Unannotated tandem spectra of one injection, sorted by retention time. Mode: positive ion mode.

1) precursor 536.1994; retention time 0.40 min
334.1634 (999), 335.1676 (216), 178.9485 (196), 336.1759 (162), 332.1509 (152), 460.1988 (150), 458.1837 (101), 352.1740 (89), 414.1948 (52), 278.1009 (51), 412.1768 (44), 134.9583 (40), 459.1838 (38), 238.0657 (37)

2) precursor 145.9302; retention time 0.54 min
103.0549 (999), 131.0504 (826), 134.9219 (300), 116.9099 (183), 114.9867 (114), 105.0691 (91), 131.9630 (52), 105.9823 (51), 123.9920 (38), 136.9202 (38), 97.9692 (37), 103.9553 (34)

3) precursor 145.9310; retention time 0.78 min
103.0549 (999), 131.0507 (630), 134.9214 (497), 116.9097 (234), 114.9870 (83), 105.0713 (72), 135.9207 (68), 105.9821 (51), 123.9943 (46), 130.9688 (35)

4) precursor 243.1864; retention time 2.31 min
102.0921 (999), 202.1107 (646), 123.1175 (264), 145.0518 (249), 193.1415 (124), 150.9540 (98), 203.1128 (88), 162.0788 (85), 103.0956 (68), 166.9227 (60), 99.0442 (56), 166.9971 (52), 124.1186 (51), 164.9770 (47), 184.1708 (44), 128.1095 (42)

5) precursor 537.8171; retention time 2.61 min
334.1652 (999), 336.1803 (289), 335.1669 (224), 460.2028 (186), 178.9479 (177), 458.1896 (102), 459.8018 (85), 337.1805 (69), 461.1974 (55), 412.1809 (55)

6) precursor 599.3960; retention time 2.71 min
599.3969 (999), 216.1253 (169), 298.2071 (102), 184.1717 (97), 385.2718 (45), 117.0942 (39)

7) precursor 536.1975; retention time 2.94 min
334.1618 (999), 335.1670 (222), 332.1494 (186), 178.9476 (140), 336.1796 (96), 458.1805 (94), 460.1946 (74), 412.1773 (53), 379.8524 (49), 459.8030 (49)

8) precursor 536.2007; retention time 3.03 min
334.1629 (999), 335.1674 (253), 336.1798 (224), 458.1877 (143), 178.9490 (142), 332.1516 (111), 414.1897 (87), 460.1999 (82), 412.1852 (60), 379.8475 (54), 333.1462 (50), 333.1713 (46)

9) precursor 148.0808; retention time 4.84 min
103.0547 (999), 131.0507 (658), 132.0537 (143), 105.0710 (117), 104.0593 (117), 116.9093 (79), 134.9227 (65)

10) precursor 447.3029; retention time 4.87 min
447.2995 (999), 149.0257 (645), 141.1642 (99), 167.0362 (64), 150.0299 (60), 445.2788 (44)

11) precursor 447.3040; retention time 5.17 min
447.2975 (999), 149.0250 (625), 254.9459 (59), 150.0300 (50), 445.2922 (49)

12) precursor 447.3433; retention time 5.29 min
149.0254 (999), 141.1653 (143), 150.0295 (90)

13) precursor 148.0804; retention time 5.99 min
103.0547 (999), 131.0503 (545), 132.0538 (121), 104.0586 (118), 105.0713 (60), 134.9214 (49), 106.0711 (45)

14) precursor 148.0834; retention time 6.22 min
103.0548 (999), 131.0506 (670), 104.0576 (116), 132.0544 (78), 105.0708 (76), 116.9102 (57)

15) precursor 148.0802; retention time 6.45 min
103.0552 (999), 131.0507 (555), 104.0583 (106), 132.0551 (88), 105.0713 (43), 148.0800 (30)

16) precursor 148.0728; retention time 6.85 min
103.0546 (999), 131.0504 (632), 104.0585 (182), 132.0540 (129), 105.0708 (81)

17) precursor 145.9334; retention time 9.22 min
103.0548 (999), 131.0506 (672), 134.9204 (158), 116.9100 (89), 105.0715 (49)

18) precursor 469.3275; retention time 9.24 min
469.3330 (999), 329.1763 (153)

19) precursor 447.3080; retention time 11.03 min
149.0248 (999), 141.1660 (135), 254.9466 (111), 445.2802 (97)

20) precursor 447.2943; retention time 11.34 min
447.2985 (999), 149.0254 (421), 445.2919 (56), 141.1652 (46), 254.9491 (43), 167.0367 (40), 150.0281 (38)

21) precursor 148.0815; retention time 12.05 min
103.0549 (999), 131.0505 (578), 132.0551 (141), 104.0583 (131), 105.0708 (98), 106.0723 (33)

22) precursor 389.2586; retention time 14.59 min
389.2538 (999), 105.0699 (220), 106.0737 (86), 387.2454 (58), 149.0251 (54)

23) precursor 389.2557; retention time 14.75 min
389.2575 (999), 105.0710 (216), 387.2375 (82), 106.0727 (53)

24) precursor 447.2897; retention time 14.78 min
149.0247 (999), 393.0907 (339), 445.2742 (193), 141.1682 (117)

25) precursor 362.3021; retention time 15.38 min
340.3260 (999), 102.0918 (824), 302.2010 (561), 283.2673 (555), 123.1182 (470), 341.3278 (268), 284.2727 (197), 362.3022 (145), 303.2025 (88), 184.1739 (83), 312.7499 (63), 103.0964 (51)

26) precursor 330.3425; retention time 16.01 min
330.3411 (999), 252.8768 (46), 250.9285 (34), 312.3330 (30), 172.9160 (29)

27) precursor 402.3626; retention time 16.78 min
283.2674 (999), 402.3630 (363), 400.3834 (231), 284.2685 (205)

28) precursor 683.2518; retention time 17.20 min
362.1468 (999), 228.0713 (429), 135.0820 (230), 363.1492 (226), 184.0450 (83), 173.0998 (63), 364.1475 (59), 155.0188 (52), 229.0758 (46)

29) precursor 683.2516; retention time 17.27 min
362.1463 (999), 228.0727 (362), 363.1496 (221), 135.0822 (220), 173.0970 (71), 184.0443 (62), 229.0734 (42), 155.0155 (34), 364.1550 (33)

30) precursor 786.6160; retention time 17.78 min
184.0757 (999), 786.6104 (300), 185.0797 (56)

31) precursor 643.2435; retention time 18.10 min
643.2471 (999), 556.2371 (124), 584.2278 (87), 557.2415 (54), 583.2227 (54), 641.2296 (51), 626.2355 (50)

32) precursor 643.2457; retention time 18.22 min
643.2455 (999), 556.2330 (122), 625.2372 (84), 583.2301 (65), 584.2274 (64), 641.2530 (57), 599.2502 (39)

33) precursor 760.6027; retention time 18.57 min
184.0756 (999), 760.5952 (237), 185.0803 (56)

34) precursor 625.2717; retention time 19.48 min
625.2711 (999), 607.2639 (190), 608.2664 (76), 623.2497 (47)

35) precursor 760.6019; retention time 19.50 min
184.0758 (999), 760.5906 (315), 185.0792 (55)

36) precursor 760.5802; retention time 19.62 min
184.0759 (999), 185.0775 (43)

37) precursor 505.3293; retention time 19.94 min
503.3161 (999), 195.0032 (942)

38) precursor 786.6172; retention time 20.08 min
184.0755 (999), 786.6085 (282)

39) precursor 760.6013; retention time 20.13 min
184.0759 (999), 760.5920 (292), 185.0785 (63)

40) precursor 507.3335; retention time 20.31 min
507.3364 (999), 505.3401 (980), 195.0053 (140), 313.2791 (72), 337.2815 (48)

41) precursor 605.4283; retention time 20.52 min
605.4290 (999), 603.4112 (320), 313.2749 (48), 311.2625 (39)

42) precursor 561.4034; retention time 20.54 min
561.4058 (999)

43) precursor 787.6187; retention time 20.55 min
184.0759 (999), 185.0790 (37)

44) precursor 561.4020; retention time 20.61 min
561.4030 (999)

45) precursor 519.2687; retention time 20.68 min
517.3748 (999), 519.2698 (82)

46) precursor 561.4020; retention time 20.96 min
561.4037 (999), 559.3544 (18)

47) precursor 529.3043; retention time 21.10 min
529.3059 (999), 527.3398 (148), 353.2714 (89), 124.0864 (51), 329.2144 (46)

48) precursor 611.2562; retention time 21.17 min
611.2559 (999), 593.2475 (249), 609.2778 (77), 594.2488 (75), 533.2235 (61), 317.2108 (28), 561.2229 (28), 609.4022 (27), 595.2554 (26), 329.2126 (24), 305.2140 (15), 609.3622 (15), 124.0892 (14), 562.2243 (12), 579.2399 (11), 534.2356 (9), 551.2308 (9), 552.2346 (9)

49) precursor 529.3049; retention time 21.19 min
529.3052 (999), 527.3408 (97), 124.0880 (77), 329.2098 (57), 353.2744 (54), 527.1898 (52), 239.0939 (40), 527.3006 (30), 125.0928 (29), 235.0966 (29), 237.0810 (25), 225.1127 (25)

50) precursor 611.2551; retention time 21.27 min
611.2542 (999), 609.2797 (263), 593.2444 (246), 594.2486 (104), 533.2249 (76), 609.3932 (54), 301.0825 (49), 333.2441 (38), 537.4308 (29), 593.4537 (27), 595.2480 (25), 519.4226 (24), 561.2219 (21), 323.1471 (21), 301.1411 (17)

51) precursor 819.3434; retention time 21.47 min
421.1682 (999), 422.1717 (248)

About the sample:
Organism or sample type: Desmonostoc sp.
Acquired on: impact
Preparation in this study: Cyanobacterial extracts fractionated by activity-guided chromatography; bioactive fractions analysed by LC-HRMS/MS (Bruker impact QTOF) and GNPS dereplication.
Strain: Cc2 (strain 142)
Fraction: BA8
Data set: Fractionation of strain 142 and 5
